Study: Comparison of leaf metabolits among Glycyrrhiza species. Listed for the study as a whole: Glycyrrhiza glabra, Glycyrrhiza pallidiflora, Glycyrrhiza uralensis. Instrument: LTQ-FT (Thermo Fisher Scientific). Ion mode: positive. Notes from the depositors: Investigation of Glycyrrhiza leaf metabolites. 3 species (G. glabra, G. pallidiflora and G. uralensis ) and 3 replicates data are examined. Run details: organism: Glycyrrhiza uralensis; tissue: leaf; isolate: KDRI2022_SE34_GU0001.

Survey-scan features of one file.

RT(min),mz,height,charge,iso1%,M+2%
5.69,884.544,4.9e4,-,-,-
5.69,380.775,3.5e4,-,-,-
5.69,458.756,3.2e4,-,-,-
5.69,542.712,3.2e4,-,-,-
5.69,632.660,2.8e4,-,-,-
5.69,669.674,2.6e4,-,-,-
5.69,714.636,2.3e4,-,-,-
5.69,292.839,2.2e4,-,-,-
5.69,970.503,2.1e4,-,-,-
5.69,630.674,2.1e4,-,-,-
5.69,630.690,2.0e4,-,-,-
5.69,584.713,1.7e4,-,-,-
5.69,798.613,1.7e4,-,-,-
5.69,694.682,1.6e4,-,-,-
5.71,206.883,5.0e4,-,-,-
5.71,462.767,2.4e4,-,-,-
5.71,294.844,1.6e4,-,-,-
5.76,273.137,1.7e4,-,-,-
5.79,308.001,2.4e4,-,-,-
5.84,235.181,4.1e4,-,-,-
5.84,380.033,1.9e4,-,-,-
5.90,249.206,1.8e4,-,-,-
5.93,557.112,2.6e4,-,-,-
5.93,560.183,2.4e4,-,-,-
6.04,652.231,3.9e4,-,-,-
6.04,666.210,2.6e4,-,-,-
6.04,446.188,2.4e4,-,-,-
6.04,504.157,1.7e4,-,-,-
6.07,455.117,9.2e4,1,19,-
6.07,564.192,2.8e4,1,29,-
6.10,439.143,9.4e4,1,15,-
6.10,417.161,4.4e4,1,14,-
6.10,504.175,3.1e4,-,-,-
6.10,490.161,2.0e4,1,27,-
6.10,439.129,1.7e4,-,-,-
6.10,564.225,1.7e4,-,-,-
6.10,357.139,1.7e4,-,-,-
6.10,455.102,1.7e4,-,-,-
6.15,389.165,7.0e4,-,-,-
6.15,434.187,6.2e4,-,-,-
